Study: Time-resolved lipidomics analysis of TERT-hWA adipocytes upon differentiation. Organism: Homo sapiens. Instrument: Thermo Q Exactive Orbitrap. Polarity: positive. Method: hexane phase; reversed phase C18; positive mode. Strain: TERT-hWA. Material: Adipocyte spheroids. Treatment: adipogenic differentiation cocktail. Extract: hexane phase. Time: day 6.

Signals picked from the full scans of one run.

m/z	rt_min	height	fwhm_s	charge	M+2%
284.831	1.23	1.9e4	27	-	-
280.838	1.27	1.7e5	125	-	-
370.259	1.27	1.4e5	19	-	-
282.835	1.27	1.2e5	104	-	-
315.136	1.27	7.2e4	13	-	-
432.695	1.27	4.8e4	35	-	-
464.670	1.27	2.7e4	32	-	-
434.692	1.27	2.7e4	19	-	-
490.654	1.27	2.5e4	19	-	-
428.700	1.27	2.2e4	24	-	-
524.699	1.27	1.8e4	16	-	-
420.261	1.27	1.7e4	13	-	-
328.249	1.32	1.4e5	13	-	-
283.191	1.32	1.3e5	11	-	-
306.264	1.32	1.1e5	8	-	-
325.201	1.32	8.5e4	19	-	-
312.783	1.32	6.8e4	32	-	-
402.286	1.32	6.3e4	13	-	-
251.128	1.32	5.2e4	13	-	-
376.733	1.32	2.0e4	13	-	-
392.266	1.32	1.9e4	32	-	-
453.342	1.32	1.5e4	24	-	-
382.317	1.36	2.5e5	8	-	-
253.180	1.36	1.4e5	13	-	-
316.212	1.36	1.3e5	13	-	-
299.176	1.36	6.4e4	16	-	-
344.243	1.36	5.8e4	24	-	-
422.770	1.36	5.0e4	136	-	-
265.180	1.36	4.7e4	19	-	-
368.244	1.36	4.1e4	11	-	-
480.729	1.36	3.3e4	107	-	-
311.221	1.36	3.1e4	48	-	-
348.753	1.36	3.0e4	48	-	-
334.295	1.36	2.2e4	13	-	-
328.820	1.36	1.7e4	35	-	-
294.170	1.36	1.6e4	35	-	-
323.222	1.40	2.2e5	11	-	-
368.280	1.40	1.8e5	11	-	-
348.274	1.40	6.9e4	16	-	-
373.140	1.40	4.3e4	181	-	-
364.306	1.40	3.8e4	51	-	-
290.135	1.40	2.3e4	104	-	-
268.865	1.40	2.1e4	56	-	-
370.202	1.45	1.7e5	16	-	-
325.144	1.45	1.6e5	11	-	-
334.223	1.45	1.0e5	13	-	-
273.861	1.45	4.2e4	91	-	-
290.794	1.45	3.7e4	70	-	-
390.249	1.45	3.3e4	38	-	-
342.170	1.45	3.2e4	13	-	-
324.809	1.45	3.2e4	107	-	-
264.853	1.45	2.4e4	43	-	-
310.238	1.45	2.3e4	19	-	-
281.843	1.45	2.2e4	32	-	-
304.300	1.45	1.9e4	24	-	-
346.296	1.45	1.9e4	24	-	-
410.781	1.45	1.8e4	35	-	-
350.269	1.49	1.5e5	11	-	-
308.223	1.49	1.4e5	8	-	-
299.162	1.49	1.2e5	8	-	-
364.285	1.49	1.0e5	8	-	-
266.212	1.49	9.5e4	11	-	-
364.811	1.49	8.5e4	203	-	-
386.291	1.49	4.0e4	19	-	-
337.237	1.49	3.2e4	13	-	-
267.918	1.49	2.9e4	102	-	-
292.151	1.49	2.6e4	61	-	-
287.201	1.49	2.4e4	35	-	-
283.840	1.49	2.0e4	16	-	-
365.346	1.49	1.7e4	11	-	-
388.212	1.54	2.4e5	11	-	-
360.181	1.54	9.3e4	11	-	-
343.155	1.54	8.8e4	11	-	-
290.285	1.54	5.7e4	13	-	-
366.265	1.54	5.4e4	16	-	-
322.812	1.54	3.1e4	91	-	-
374.766	1.54	2.9e4	59	-	-
336.852	1.54	2.9e4	122	-	-
292.791	1.54	2.7e4	59	-	-
361.199	1.54	2.4e4	13	-	-
382.768	1.54	2.4e4	48	-	-
266.850	1.54	1.9e4	67	-	-
270.862	1.54	1.9e4	16	-	-
274.809	1.54	1.7e4	13	-	-
354.228	1.58	1.6e5	11	-	-
337.201	1.58	1.5e5	13	-	-
406.784	1.58	4.0e4	173	-	-
382.838	1.58	3.6e4	157	-	-
307.190	1.58	2.7e4	35	-	-
289.178	1.63	1.0e5	8	-	-
378.322	1.63	7.1e4	19	-	-
340.285	1.63	4.2e4	19	-	-
368.316	1.63	3.8e4	19	-	-
294.243	1.63	3.8e4	14	-	-
310.275	1.63	3.2e4	35	-	-
392.796	1.63	3.1e4	154	-	-
313.285	1.63	2.6e4	13	-	-
354.301	1.63	2.5e4	11	-	-
428.302	1.63	2.5e4	27	-	-
508.190	1.63	1.8e4	16	-	-
264.884	1.63	1.7e4	19	-	-
251.201	1.67	7.2e4	11	-	-
573.410	1.67	2.7e4	11	-	-
432.725	1.67	2.0e4	40	-	-
326.806	1.67	2.0e4	21	-	-
298.901	1.67	1.7e4	32	-	-
343.260	1.72	4.5e4	11	-	-
551.396	1.72	4.3e4	11	-	-
314.306	1.72	4.1e4	27	-	-
285.206	1.72	2.4e4	21	-	-
507.370	1.76	1.2e5	16	2	-
529.383	1.76	8.4e4	16	2	-
286.274	1.76	3.8e4	265	-	-
448.320	1.76	2.7e4	11	-	-
485.357	1.81	1.8e5	13	2	-
269.210	1.81	8.2e4	45	-	-
289.216	1.81	4.4e4	16	-	-
332.840	1.81	3.9e4	154	-	-
352.825	1.81	2.8e4	136	-	-
952.680	1.81	2.8e4	11	-	-
430.317	1.81	2.7e4	24	-	-
466.741	1.81	2.7e4	67	-	-
390.799	1.81	2.6e4	136	-	-
342.829	1.81	2.5e4	112	-	-
426.307	1.81	2.4e4	11	-	-
404.839	1.81	2.3e4	54	-	-
285.964	1.81	1.9e4	51	-	-
272.150	1.81	1.8e4	32	-	-
286.866	1.81	1.5e4	24	-	-
330.220	1.85	1.2e5	13	-	-
864.627	1.85	1.2e5	13	1	-
368.293	1.85	1.1e5	11	-	-
492.317	1.85	9.1e4	11	-	-
340.261	1.85	6.3e4	11	-	-
908.653	1.85	6.2e4	13	-	-
338.233	1.85	5.5e4	30	-	-
366.807	1.85	3.3e4	170	-	-
354.264	1.85	3.3e4	61	-	-
476.769	1.85	2.5e4	133	-	-
302.269	1.85	2.4e4	43	-	-
365.816	1.85	2.4e4	122	-	-
326.823	1.85	2.3e4	45	-	-
280.891	1.85	2.2e4	96	-	-
458.787	1.85	2.1e4	48	-	-
491.375	1.85	2.0e4	13	-	-
440.359	1.85	1.7e4	13	-	-
352.249	1.89	1.1e5	11	-	-
342.168	1.89	1.0e5	11	-	-
265.144	1.89	7.8e4	11	-	-
310.202	1.89	7.7e4	13	-	-
276.218	1.89	6.3e4	13	-	-
702.501	1.89	5.9e4	16	-	-
404.820	1.89	4.3e4	170	-	-
746.528	1.89	3.6e4	16	-	-
300.822	1.89	3.5e4	114	-	-
339.253	1.89	3.3e4	27	-	-
352.784	1.89	2.1e4	53	-	-
286.949	1.89	1.9e4	59	-	-
444.310	1.94	2.4e5	11	-	-
820.601	1.94	1.9e5	16	1	-
273.185	1.94	1.4e5	13	-	-
281.173	1.94	1.2e5	16	-	-
658.475	1.94	8.3e4	16	-	-
336.196	1.94	8.3e4	8	-	-
318.243	1.94	7.2e4	13	-	-
397.304	1.94	6.9e4	16	-	-
354.822	1.94	2.4e4	69	-	-
286.834	1.94	2.3e4	53	-	-
532.385	1.94	2.3e4	11	-	-
386.291	1.99	1.1e5	16	1	-
614.448	1.99	1.1e5	19	1	-
396.333	1.99	2.7e4	16	-	-
570.422	2.03	1.6e5	19	1	-
277.216	2.03	4.8e4	16	-	-
275.237	2.03	4.3e4	13	-	-
338.306	2.03	4.3e4	19	-	-
372.311	2.03	3.7e4	16	-	-
488.359	2.03	3.5e4	16	-	-
526.396	2.07	2.0e5	19	1	-
766.532	2.07	4.1e4	16	-	-
444.333	2.07	4.0e4	21	-	-
400.307	2.07	3.6e4	35	-	-
376.285	2.07	3.6e4	19	-	-
426.802	2.07	2.6e4	139	-	-
322.295	2.12	8.7e4	43	-	-
722.506	2.12	8.4e4	16	1	-
294.879	2.12	2.8e4	144	-	-
284.838	2.12	2.4e4	122	-	-
672.526	2.12	2.3e4	43	-	-
348.275	2.12	1.5e4	13	-	-
482.370	2.16	2.5e5	19	1	-
312.253	2.16	1.6e5	13	-	-
678.480	2.16	1.5e5	16	1	-
264.254	2.16	1.1e5	37	-	-
360.238	2.16	2.2e4	21	-	-
510.401	2.16	2.1e4	13	-	-
432.281	2.16	2.0e4	19	-	-
390.285	2.21	1.2e5	11	-	-
374.290	2.21	7.8e4	16	-	-
367.210	2.21	7.3e4	16	-	-
